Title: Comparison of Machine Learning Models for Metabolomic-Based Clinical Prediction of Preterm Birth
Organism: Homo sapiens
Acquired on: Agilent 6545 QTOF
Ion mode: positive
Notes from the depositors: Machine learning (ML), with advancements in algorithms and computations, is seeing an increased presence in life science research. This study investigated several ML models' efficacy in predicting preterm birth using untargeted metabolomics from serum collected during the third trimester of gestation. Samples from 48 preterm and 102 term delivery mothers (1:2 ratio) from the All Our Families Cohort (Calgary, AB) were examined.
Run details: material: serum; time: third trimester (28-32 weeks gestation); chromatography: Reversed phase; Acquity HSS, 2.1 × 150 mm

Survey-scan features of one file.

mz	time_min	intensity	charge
623.396	7.13	2.1e3	-
667.422	7.13	2.0e3	1
153.127	7.13	1.0e3	-
333.165	7.13	6.9e2	-
367.218	7.14	1.7e3	2
327.176	7.14	1.5e3	-
291.156	7.14	1.2e3	-
171.138	7.14	7.6e2	-
389.232	7.14	2.1e3	1
142.041	7.15	6.6e2	-
535.286	7.15	8.2e2	-
711.448	7.16	1.6e3	-
145.065	7.16	1.0e3	-
279.119	7.16	9.4e2	-
163.075	7.16	2.8e3	-
423.197	7.16	2.0e3	-
755.474	7.16	1.0e3	-
389.733	7.16	9.0e2	2
292.188	7.16	7.3e2	-
209.115	7.17	2.4e3	-
295.069	7.17	7.5e2	-
117.069	7.17	6.7e2	-
537.301	7.17	6.6e2	-
205.119	7.17	1.0e3	-
219.174	7.17	6.4e2	-
359.137	7.18	3.5e3	1
376.126	7.18	1.2e3	-
107.086	7.18	7.3e2	-
227.059	7.19	4.1e3	1
411.245	7.19	2.1e3	2
171.101	7.19	2.1e3	-
329.103	7.19	1.7e3	1
185.569	7.19	1.2e3	2
292.211	7.19	1.0e3	-
603.279	7.19	1.0e3	-
575.278	7.19	6.7e2	-
382.143	7.19	3.2e3	1
239.163	7.19	2.8e3	1
125.096	7.19	1.8e3	-
328.095	7.19	1.7e3	-
615.307	7.19	1.2e3	1
609.290	7.19	1.2e3	1
320.182	7.19	1.2e3	-
602.273	7.19	1.2e3	-
398.108	7.19	1.0e3	-
203.093	7.19	9.2e2	-
295.156	7.19	9.1e2	-
369.122	7.19	8.8e2	-
221.153	7.19	8.5e2	-
169.594	7.19	7.9e2	-
209.048	7.19	7.5e2	-
889.485	7.19	7.2e2	1
254.247	7.19	6.1e2	-
799.500	7.19	6.1e2	-
354.157	7.19	6.0e2	-
158.153	7.20	2.1e3	-
404.125	7.20	7.9e2	-
301.198	7.21	2.5e3	1
433.259	7.21	2.3e3	2
455.772	7.21	8.7e2	-
264.195	7.21	7.3e2	-
321.166	7.21	1.3e3	-
373.218	7.21	1.1e3	-
499.798	7.21	7.6e2	-
648.334	7.21	7.1e2	1
285.166	7.22	6.2e2	-
455.271	7.22	1.8e3	-
626.351	7.22	1.3e3	1
324.213	7.22	1.1e3	-
477.285	7.23	1.7e3	2
353.192	7.23	1.3e3	-
466.313	7.24	8.8e2	1
499.297	7.24	1.4e3	-
391.208	7.24	1.2e3	-
313.160	7.24	1.0e3	-
488.299	7.24	9.0e2	1
223.096	7.24	7.2e2	-
195.137	7.24	6.0e2	-
531.282	7.25	1.1e3	-
309.166	7.25	4.4e3	1
521.311	7.25	1.0e3	-
546.247	7.25	6.8e2	-
330.263	7.25	6.5e2	-
217.119	7.26	1.4e3	-
375.220	7.26	1.3e3	2
109.101	7.26	1.2e3	-
543.323	7.26	8.3e2	-
223.130	7.26	5.9e2	-
127.112	7.26	3.7e3	-
172.027	7.26	2.5e3	-
188.000	7.26	1.7e3	-
57.069	7.26	1.4e3	-
313.096	7.26	1.4e3	-
490.221	7.26	1.2e3	1
246.118	7.26	9.1e2	-
369.223	7.26	6.6e2	-
364.116	7.26	6.4e2	-
190.001	7.26	6.2e2	-
131.001	7.27	4.2e3	-
320.101	7.27	3.8e3	1
521.262	7.27	1.8e3	1
170.083	7.27	1.7e3	-
150.072	7.27	1.7e3	-
327.140	7.27	1.4e3	-
230.143	7.27	9.7e2	-
255.113	7.27	1.3e3	-
157.083	7.27	7.6e2	-
112.990	7.27	5.9e2	-
538.252	7.28	8.5e2	-
565.336	7.28	6.0e2	-
345.223	7.29	2.2e3	-
208.169	7.29	1.5e3	-
175.080	7.29	8.7e2	-
283.151	7.29	4.0e3	1
499.250	7.30	1.5e3	1
386.252	7.30	1.0e3	-
265.176	7.31	4.6e3	-
295.069	7.31	1.3e3	-
350.268	7.31	5.9e2	-
247.130	7.32	4.2e3	1
389.249	7.32	3.8e3	-
219.173	7.32	1.9e3	-
410.289	7.32	1.0e3	1
160.957	7.32	6.4e2	-
433.274	7.33	2.7e3	1
266.179	7.33	6.8e2	-
255.156	7.35	2.0e3	-
193.119	7.35	1.6e3	-
329.194	7.35	8.7e2	-
477.301	7.35	1.5e3	1
123.080	7.35	8.8e2	-
499.240	7.35	6.0e2	-
249.109	7.36	2.7e3	1
163.075	7.36	2.6e3	1
105.033	7.36	9.8e2	-
156.578	7.36	7.5e2	-
277.138	7.36	3.3e3	1
319.148	7.36	2.1e3	1
275.123	7.36	1.2e3	-
337.197	7.36	9.5e2	-
315.117	7.36	6.6e2	-
239.127	7.37	3.0e3	-
271.049	7.37	2.0e3	-
323.079	7.37	1.4e3	-
159.554	7.37	1.0e3	-
355.143	7.37	4.8e3	1
125.986	7.37	3.8e3	-
90.507	7.37	3.4e3	-
158.962	7.37	3.3e3	-
210.079	7.37	2.9e3	-
216.097	7.37	1.9e3	1
84.959	7.37	1.8e3	-
243.055	7.37	1.8e3	-
226.052	7.37	1.4e3	-
220.934	7.37	1.2e3	-
91.504	7.37	1.1e3	-
390.251	7.37	1.1e3	-
299.151	7.37	9.3e2	-
231.097	7.37	8.9e2	-
256.085	7.37	8.9e2	-
305.027	7.37	8.8e2	-
70.991	7.37	8.7e2	-
237.040	7.37	7.5e2	-
153.554	7.37	7.4e2	-
214.917	7.37	7.4e2	-
269.078	7.37	7.2e2	-
311.182	7.38	3.3e3	1
169.053	7.38	2.8e3	-
90.976	7.38	1.7e3	-
69.994	7.38	1.3e3	-
215.059	7.38	1.3e3	-
288.921	7.38	1.3e3	-
391.207	7.38	1.2e3	1
259.129	7.38	1.1e3	-
175.071	7.38	9.8e2	-
340.178	7.38	9.5e2	-
221.162	7.38	8.9e2	-
267.078	7.38	6.8e2	-
271.089	7.38	6.6e2	-
299.010	7.38	6.1e2	-
463.189	7.38	5.9e2	-
142.976	7.38	9.5e2	-
355.210	7.38	8.6e2	-
337.161	7.39	4.4e3	-
233.112	7.39	2.4e3	1
199.180	7.39	9.9e2	-
205.143	7.39	6.5e2	-
287.124	7.39	6.3e2	-
296.255	7.40	7.8e2	-
158.153	7.40	7.6e2	-
219.098	7.40	7.4e2	-
273.106	7.40	6.2e2	-
332.182	7.40	1.9e3	-
402.168	7.40	1.6e3	1
260.138	7.40	6.8e2	-
365.192	7.40	6.5e2	-
441.208	7.40	6.1e2	-
309.128	7.41	4.3e3	1
387.205	7.41	1.4e3	-
307.099	7.41	1.3e3	-
